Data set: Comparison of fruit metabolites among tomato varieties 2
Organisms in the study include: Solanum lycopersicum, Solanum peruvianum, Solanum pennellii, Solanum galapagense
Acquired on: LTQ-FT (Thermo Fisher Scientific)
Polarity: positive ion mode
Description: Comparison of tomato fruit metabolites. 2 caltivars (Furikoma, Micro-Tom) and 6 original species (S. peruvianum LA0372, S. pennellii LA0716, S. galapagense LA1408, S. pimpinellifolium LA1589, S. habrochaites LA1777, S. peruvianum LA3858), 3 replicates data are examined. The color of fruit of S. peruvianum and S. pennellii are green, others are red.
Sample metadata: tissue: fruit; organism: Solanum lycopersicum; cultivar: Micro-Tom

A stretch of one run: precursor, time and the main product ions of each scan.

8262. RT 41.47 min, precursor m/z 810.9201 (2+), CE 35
665.787 9
666.407 8
680.053 52
722.467 14
736.529 100
737.476 14
788.080 11
1065.396 10
1164.544 16
1165.535 14

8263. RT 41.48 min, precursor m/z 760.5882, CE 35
478.375 11
479.030 8
496.596 9
504.371 37
536.230 13
563.324 8
575.414 100
618.328 28
629.063 7
646.983 8

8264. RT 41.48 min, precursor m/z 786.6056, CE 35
502.542 54
504.466 100
522.333 82
553.996 82
601.581 57
645.401 50
671.504 40
679.600 23
697.385 32
768.210 30

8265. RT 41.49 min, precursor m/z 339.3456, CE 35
111.121 2
149.093 3
157.151 2
170.084 2
199.246 2
220.236 2
240.229 3
283.252 4
304.325 71
322.211 100

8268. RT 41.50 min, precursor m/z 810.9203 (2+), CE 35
666.002 11
680.009 51
722.345 7
736.528 100
737.406 9
788.159 19
793.183 8
1065.444 7
1164.556 20
1165.502 7

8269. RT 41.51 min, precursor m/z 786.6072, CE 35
348.112 16
504.392 100
522.341 15
553.895 21
601.005 18
679.481 22
696.452 17
697.421 16
699.411 17
768.401 36

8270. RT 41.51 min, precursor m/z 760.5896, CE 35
478.511 9
480.405 8
496.407 37
504.418 24
545.174 8
563.196 11
575.498 100
630.347 9
728.265 12
742.252 15

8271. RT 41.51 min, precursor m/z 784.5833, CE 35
387.415 42
503.374 20
553.334 25
591.302 26
598.992 24
599.696 97
643.519 100
671.413 23
702.635 19
766.387 27

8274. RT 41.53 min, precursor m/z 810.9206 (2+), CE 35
666.060 13
680.014 47
722.621 12
736.568 100
737.536 10
787.848 9
788.488 9
793.117 7
1164.501 20
1165.559 8

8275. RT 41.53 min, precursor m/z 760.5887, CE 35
445.275 5
462.442 8
478.545 12
496.458 13
504.273 17
520.230 7
547.255 17
575.561 100
618.336 11
706.852 8

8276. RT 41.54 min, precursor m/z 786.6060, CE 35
504.408 65
522.285 61
553.568 100
601.607 20
671.406 26
696.692 26
697.484 32
723.343 32
755.688 22
768.721 25

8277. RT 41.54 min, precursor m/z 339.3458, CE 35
128.145 3
135.066 3
150.144 3
163.205 4
196.106 3
248.230 2
254.270 2
269.308 5
304.276 81
322.214 100

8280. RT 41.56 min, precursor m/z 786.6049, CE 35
504.527 100
506.381 29
553.768 22
601.526 30
645.659 23
665.379 49
671.167 25
699.250 22
751.298 24
768.330 45

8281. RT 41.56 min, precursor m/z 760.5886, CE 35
478.355 22
496.450 31
504.449 55
536.403 21
553.767 17
575.387 100
618.186 13
676.512 12
741.885 21
742.490 29

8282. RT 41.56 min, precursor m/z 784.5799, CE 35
503.478 32
504.569 36
521.351 16
522.596 16
548.363 24
553.648 19
599.359 100
622.140 17
643.603 77
671.363 18

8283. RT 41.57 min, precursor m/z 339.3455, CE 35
149.149 3
150.141 3
163.141 4
178.137 3
227.288 3
255.315 4
269.299 5
283.310 4
304.305 69
322.196 100

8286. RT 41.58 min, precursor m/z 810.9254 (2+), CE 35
665.804 7
680.059 60
722.635 13
736.546 100
737.370 10
788.013 19
1065.423 8
1164.474 14
1165.463 9
1222.519 7

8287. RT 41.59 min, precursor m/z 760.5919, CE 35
478.399 29
496.393 15
504.454 30
536.214 14
575.505 100
601.360 15
619.463 14
629.374 27
742.337 20
743.658 11

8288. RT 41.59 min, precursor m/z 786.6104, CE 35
461.247 26
504.409 65
522.331 22
553.605 100
559.090 21
603.599 15
645.447 14
647.545 20
697.103 32
722.566 17

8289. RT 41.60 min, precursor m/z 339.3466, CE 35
109.061 3
135.140 3
178.195 3
199.230 3
226.233 3
227.266 4
248.285 2
283.273 4
304.303 71
322.217 100

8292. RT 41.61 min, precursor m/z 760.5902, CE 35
422.128 5
478.217 18
496.393 39
504.419 12
546.217 6
575.548 100
586.057 6
603.473 5
618.390 6
647.451 5

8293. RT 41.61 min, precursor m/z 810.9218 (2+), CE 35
666.054 19
679.807 51
680.486 47
722.297 13
736.296 100
737.001 85
788.052 29
793.210 15
1164.510 30
1165.581 15

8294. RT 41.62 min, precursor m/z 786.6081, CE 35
460.709 32
504.422 58
522.442 50
524.436 29
553.854 100
599.266 31
601.566 28
645.365 38
697.529 63
777.885 22

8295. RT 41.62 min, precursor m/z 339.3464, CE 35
164.198 4
170.156 2
177.151 3
198.143 3
206.253 3
226.071 3
227.245 5
240.067 2
304.362 75
322.299 100

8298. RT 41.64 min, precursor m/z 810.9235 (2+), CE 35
666.095 15
679.968 52
680.921 8
722.543 16
736.519 100
737.411 11
787.876 15
793.251 9
1164.469 16
1165.560 9

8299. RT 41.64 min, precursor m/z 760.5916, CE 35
478.371 12
496.463 25
503.737 8
504.486 32
536.302 10
547.004 12
575.472 100
618.552 11
679.326 8
742.410 15

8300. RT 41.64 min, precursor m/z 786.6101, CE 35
504.381 83
522.374 52
553.410 100
601.520 30
624.511 25
689.497 24
697.080 32
723.466 27
750.393 23
767.785 20

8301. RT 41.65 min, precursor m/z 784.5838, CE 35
504.353 34
520.215 32
521.394 60
553.703 89
573.367 23
575.263 25
599.362 53
643.089 28
643.693 100
766.356 36

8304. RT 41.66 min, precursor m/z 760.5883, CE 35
249.030 9
478.311 34
496.302 29
502.461 14
504.440 21
535.185 15
553.546 18
575.366 100
577.561 12
662.879 19

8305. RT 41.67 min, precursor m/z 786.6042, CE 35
504.506 96
510.236 22
522.230 100
524.369 29
553.554 68
558.672 20
601.559 24
617.528 21
767.743 28
768.440 32

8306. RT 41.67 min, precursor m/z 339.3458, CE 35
136.175 3
149.151 3
150.158 4
164.157 3
178.229 4
240.295 3
255.321 5
269.337 5
303.845 13
322.228 100

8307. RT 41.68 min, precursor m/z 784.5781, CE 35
502.268 45
503.504 28
504.358 26
509.538 24
523.230 26
553.570 52
573.458 33
599.403 100
643.433 57
766.697 30

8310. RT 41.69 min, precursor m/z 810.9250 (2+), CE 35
679.834 43
680.509 31
722.528 16
736.313 100
737.050 92
788.037 25
793.595 15
1065.451 14
1164.546 30
1165.497 19

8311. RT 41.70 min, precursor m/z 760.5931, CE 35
478.248 8
479.338 11
496.274 30
504.477 28
522.110 9
575.478 100
577.511 6
601.558 7
728.475 7
742.378 7

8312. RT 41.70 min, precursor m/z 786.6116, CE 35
504.437 30
522.286 23
553.883 100
560.163 16
601.582 15
603.658 12
645.210 10
661.317 28
699.096 11
768.438 25

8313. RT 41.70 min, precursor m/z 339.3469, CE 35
135.147 3
163.179 3
185.218 3
212.244 3
227.246 3
241.291 3
255.286 4
269.306 4
304.268 68
322.203 100

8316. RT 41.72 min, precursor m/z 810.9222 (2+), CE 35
666.037 26
680.044 86
722.601 27
736.303 100
736.950 82
787.855 15
788.568 20
1065.432 14
1164.462 34
1165.501 16

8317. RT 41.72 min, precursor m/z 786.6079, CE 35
221.191 12
502.477 15
504.379 63
522.358 57
524.198 19
553.587 100
600.417 12
764.319 14
767.390 10
768.378 25

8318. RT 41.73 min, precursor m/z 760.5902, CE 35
319.267 9
496.418 52
504.559 30
522.600 26
548.132 15
575.558 100
577.547 8
578.266 8
676.812 8
742.257 27

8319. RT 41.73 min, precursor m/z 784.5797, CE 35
387.461 30
502.237 25
503.365 29
521.424 34
522.224 31
559.035 24
599.375 80
618.716 28
643.506 100
766.422 72

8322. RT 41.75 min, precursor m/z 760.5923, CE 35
453.419 16
478.516 15
496.422 23
504.475 65
541.325 19
575.551 100
577.329 12
632.430 10
662.427 14
742.459 20

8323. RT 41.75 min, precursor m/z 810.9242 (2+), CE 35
666.102 16
680.074 48
722.601 12
736.520 100
737.382 18
788.055 17
793.187 10
1164.553 15
1165.432 11
1221.507 9

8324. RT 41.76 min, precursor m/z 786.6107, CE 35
502.484 15
504.487 95
522.156 47
553.530 100
601.379 22
627.530 24
645.544 27
679.885 12
697.135 11
754.360 18

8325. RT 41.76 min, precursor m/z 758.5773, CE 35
478.469 25
496.537 24
502.354 87
511.442 24
573.490 27
575.430 100
617.399 36
691.240 37
699.575 57
740.208 62

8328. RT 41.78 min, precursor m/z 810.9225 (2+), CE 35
665.845 9
666.525 6
680.068 52
722.606 12
736.568 100
788.102 18
793.148 8
1065.384 9
1164.525 16
1165.533 9

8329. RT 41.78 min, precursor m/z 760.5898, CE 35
431.101 13
478.429 12
496.292 11
504.190 28
575.599 100
577.377 14
596.444 12
600.278 12
619.368 9
737.433 8

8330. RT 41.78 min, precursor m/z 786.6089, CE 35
502.235 27
504.387 100
522.393 59
524.361 23
553.742 70
554.630 60
579.596 15
601.331 35
645.308 18
768.272 21

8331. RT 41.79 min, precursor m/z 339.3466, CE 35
149.177 3
177.151 3
178.161 4
206.237 3
213.227 4
227.202 4
255.248 4
283.320 3
304.363 75
322.239 100

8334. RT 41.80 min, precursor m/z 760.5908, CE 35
478.354 19
496.423 32
504.423 34
522.290 9
543.513 4
552.448 5
553.753 21
573.661 7
575.398 100
743.613 5

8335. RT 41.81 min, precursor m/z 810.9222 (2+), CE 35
666.072 18
680.082 88
722.747 21
736.352 100
737.036 94
788.160 30
1065.411 13
1164.468 32
1165.565 18
1221.573 11

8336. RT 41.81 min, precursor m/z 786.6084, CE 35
479.312 6
504.404 10
506.448 6
522.155 24
553.635 100
554.419 16
601.659 14
645.513 10
670.450 6
768.292 28

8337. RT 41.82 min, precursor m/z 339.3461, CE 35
128.123 3
163.210 4
178.144 4
213.272 3
255.306 5
269.277 6
283.242 5
304.289 81
321.707 11
322.379 100

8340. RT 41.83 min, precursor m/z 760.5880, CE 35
383.098 8
478.416 28
496.344 38
503.679 8
504.395 22
522.566 19
558.402 27
575.458 100
725.041 8
742.521 19

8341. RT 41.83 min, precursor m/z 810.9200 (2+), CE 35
666.086 13
680.032 52
722.483 8
723.167 7
736.540 100
788.091 19
1065.489 7
1164.566 19
1165.563 9
1221.523 8

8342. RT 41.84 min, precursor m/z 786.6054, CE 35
502.557 11
504.485 80
522.318 28
548.749 19
553.546 100
561.528 18
601.493 39
627.405 34
727.249 27
768.407 61

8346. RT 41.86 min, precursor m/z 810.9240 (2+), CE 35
665.823 8
679.825 29
680.442 17
722.671 12
736.553 100
737.480 9
787.850 9
788.612 8
1164.493 16
1165.573 10

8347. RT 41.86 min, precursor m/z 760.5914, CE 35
478.241 5
496.255 16
504.429 7
575.512 100
601.553 12
642.697 4
662.060 6
671.395 5
703.488 7
742.448 4

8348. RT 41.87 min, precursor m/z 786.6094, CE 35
504.318 47
505.566 13
522.327 25
553.412 12
566.489 9
601.562 10
627.528 23
644.430 8
688.484 12
768.273 100

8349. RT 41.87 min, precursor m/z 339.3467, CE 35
135.143 60
164.207 80
177.197 45
178.203 69
199.194 77
213.271 81
240.299 63
268.206 47
269.211 100
283.347 77

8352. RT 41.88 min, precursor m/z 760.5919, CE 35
478.220 13
496.268 18
504.087 14
558.927 17
565.553 9
575.561 100
676.458 8
707.196 11
726.192 10
742.491 10

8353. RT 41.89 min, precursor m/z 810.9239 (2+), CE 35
665.761 7
679.824 30
680.427 27
722.583 14
736.603 100
737.383 9
788.101 16
793.151 8
1164.488 17
1165.482 10

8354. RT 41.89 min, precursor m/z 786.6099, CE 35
504.386 59
522.547 18
553.332 61
554.093 54
601.480 39
607.522 12
645.684 14
672.488 11
765.831 15
768.284 100

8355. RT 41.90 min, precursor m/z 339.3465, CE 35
123.126 3
150.127 3
164.148 3
198.219 3
213.213 3
255.299 5
269.311 4
283.266 5
304.286 73
322.221 100

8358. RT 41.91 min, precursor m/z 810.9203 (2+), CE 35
666.029 17
680.115 65
722.572 19
736.399 100
737.029 70
788.054 24
793.167 12
1164.517 24
1165.608 12
1221.492 12

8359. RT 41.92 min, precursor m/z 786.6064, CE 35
504.512 37
522.517 23
524.351 20
554.053 62
600.683 22
601.633 12
627.339 12
736.839 17
750.640 15
768.279 100

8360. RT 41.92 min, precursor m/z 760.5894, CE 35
478.179 8
496.285 14
498.596 4
503.291 7
504.402 11
559.635 13
561.096 5
575.498 100
612.437 4
724.321 5

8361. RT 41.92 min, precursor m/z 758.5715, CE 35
478.442 32
479.558 26
485.286 36
496.338 30
502.175 66
573.385 25
575.605 49
595.254 25
699.588 100
740.416 26

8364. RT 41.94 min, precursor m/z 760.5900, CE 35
424.335 7
478.070 29
478.682 13
496.280 56
504.422 50
547.409 9
575.482 100
662.532 10
700.098 8
742.276 26

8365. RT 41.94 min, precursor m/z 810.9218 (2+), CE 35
666.092 11
680.103 48
722.644 13
736.609 100
788.127 17
793.260 7
1065.375 7
1164.557 17
1165.546 8
1221.542 7

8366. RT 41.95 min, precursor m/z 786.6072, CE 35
462.291 23
504.459 100
522.305 22
553.907 60
555.095 19
561.470 18
627.562 37
645.752 37
768.235 77
768.885 19

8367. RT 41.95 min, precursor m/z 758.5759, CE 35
448.162 26
496.182 83
502.219 100
573.477 42
617.414 37
634.027 24
637.516 21
697.886 53
739.743 32
740.353 50

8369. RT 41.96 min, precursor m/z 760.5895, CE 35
309.226 9
415.347 4
478.368 6
496.537 10
497.466 4
504.362 43
575.435 100
616.546 3
728.163 4
734.429 6

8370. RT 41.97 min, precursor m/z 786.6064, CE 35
504.162 58
506.457 15
522.171 38
553.499 100
554.107 16
601.388 24
627.492 17
645.551 14
671.859 11
768.255 52

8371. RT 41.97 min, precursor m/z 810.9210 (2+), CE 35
666.016 16
680.024 74
722.618 19
727.690 10
736.303 100
736.944 67
788.053 29
793.029 10
1164.500 22
1165.521 15

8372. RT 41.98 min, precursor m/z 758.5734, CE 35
471.060 21
478.411 58
489.519 24
496.281 29
502.598 57
515.618 20
543.306 23
575.274 56
617.763 49
740.348 100

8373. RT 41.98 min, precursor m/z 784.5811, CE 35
387.425 20
503.357 23
504.413 27
545.378 18
553.382 31
599.455 31
601.467 21
643.400 100
686.506 24
766.379 54

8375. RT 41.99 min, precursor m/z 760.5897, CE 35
478.383 14
496.444 33
504.392 27
522.245 9
568.367 5
575.317 100
576.120 9
736.177 14
742.302 19
746.782 6

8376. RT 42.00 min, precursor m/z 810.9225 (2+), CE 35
679.837 63
680.552 43
722.648 28
736.302 100
736.940 96
787.816 17
788.495 18
1065.476 17
1164.523 28
1165.582 18

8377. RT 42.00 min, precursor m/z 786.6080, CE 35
407.499 19
502.392 28
504.529 36
522.529 17
543.593 29
561.235 22
601.686 45
645.761 38
727.397 26
768.317 100

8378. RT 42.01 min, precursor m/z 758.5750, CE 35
408.415 20
453.466 39
466.111 36
478.656 34
496.453 20
502.525 100
575.548 39
660.253 44
724.216 24
740.383 46

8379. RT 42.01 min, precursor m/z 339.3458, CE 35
123.100 3
135.101 3
163.200 3
213.263 3
227.268 3
255.270 4
269.161 4
304.243 79
321.313 6
322.393 100

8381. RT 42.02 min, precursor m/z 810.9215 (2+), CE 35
665.797 8
679.815 28
680.456 26
722.634 12
736.566 100
737.397 11
788.021 18
793.564 8
1164.519 18
1165.568 9

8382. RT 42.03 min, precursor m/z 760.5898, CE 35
478.454 7
479.458 6
496.229 16
503.405 7
504.145 21
549.087 6
575.312 100
617.469 7
620.538 7
685.006 7

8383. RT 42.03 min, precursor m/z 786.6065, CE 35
502.265 16
504.497 49
506.210 14
522.389 33
553.567 100
554.413 24
561.577 14
601.622 20
614.470 23
768.187 72

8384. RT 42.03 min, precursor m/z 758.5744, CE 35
281.005 62
478.340 43
496.275 22
502.440 55
573.476 100
617.298 25
722.715 22
724.758 21
739.750 35
740.580 43

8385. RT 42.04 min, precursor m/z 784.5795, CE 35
502.365 19
503.353 41
504.508 23
521.163 22
548.346 22
553.724 34
564.773 22
599.462 16
643.363 100
766.270 93

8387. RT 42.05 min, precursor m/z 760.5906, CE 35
455.175 12
496.434 32
503.345 10
504.260 19
509.033 8
522.251 11
575.485 100
707.675 11
708.356 14
742.537 11

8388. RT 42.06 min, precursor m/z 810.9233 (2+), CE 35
665.982 24
680.010 78
722.550 21
736.387 100
737.085 69
788.082 33
793.570 13
1164.547 28
1165.542 15
1221.444 13

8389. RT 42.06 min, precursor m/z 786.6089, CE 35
502.444 22
504.390 87
522.395 44
543.580 17
553.495 100
554.100 58
601.563 25
603.200 14
624.183 32
768.409 67

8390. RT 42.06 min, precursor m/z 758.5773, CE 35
478.353 100
502.328 46
504.434 27
561.720 17
573.560 15
575.306 15
608.927 24
696.193 25
724.358 19
740.340 20

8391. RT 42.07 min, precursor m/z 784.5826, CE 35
387.268 41
501.819 23
502.592 24
503.419 28
504.337 31
591.237 21
599.477 100
643.449 96
725.508 27
766.340 39

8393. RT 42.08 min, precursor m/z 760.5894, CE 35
455.363 5
478.364 12
479.368 5
504.051 14
522.369 7
575.432 100
581.328 11
638.439 7
728.473 6
736.049 7

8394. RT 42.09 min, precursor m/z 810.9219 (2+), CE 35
665.831 12
666.538 12
680.062 74
722.378 14
723.131 13
736.286 100
736.982 79
788.141 25
1164.503 22
1165.504 15

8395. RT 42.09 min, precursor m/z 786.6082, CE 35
495.990 16
502.355 15
504.380 89
519.652 17
522.372 33
524.364 35
553.455 34
601.482 41
742.254 19
768.313 100

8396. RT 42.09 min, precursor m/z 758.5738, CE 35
221.194 34
455.240 20
478.554 33
496.161 68
502.253 100
575.692 20
588.866 32
617.479 77
699.337 26
740.337 47

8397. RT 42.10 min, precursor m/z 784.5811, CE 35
387.442 26
503.590 21
521.401 25
522.349 26
559.583 19
599.517 40
643.406 100
725.262 22
755.088 32
766.175 35

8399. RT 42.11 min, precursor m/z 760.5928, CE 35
478.384 19
496.381 8
503.435 3
504.546 10
575.519 100
610.325 6
619.902 7
637.542 5
685.460 10
743.437 3

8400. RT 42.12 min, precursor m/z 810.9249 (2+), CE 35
666.014 15
680.057 53
722.634 14
736.562 100
737.403 13
788.024 16
793.254 8
1164.551 21
1165.505 10
1221.534 8

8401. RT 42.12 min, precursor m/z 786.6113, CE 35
354.143 21
504.460 66
522.598 32
553.700 100
601.341 57
627.610 55
645.442 22
657.934 20
736.328 21
768.416 89

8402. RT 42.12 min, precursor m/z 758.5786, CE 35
478.476 60
502.700 82
561.361 42
573.544 40
595.776 32
617.462 100
660.440 46
713.321 48
737.134 47
739.972 73
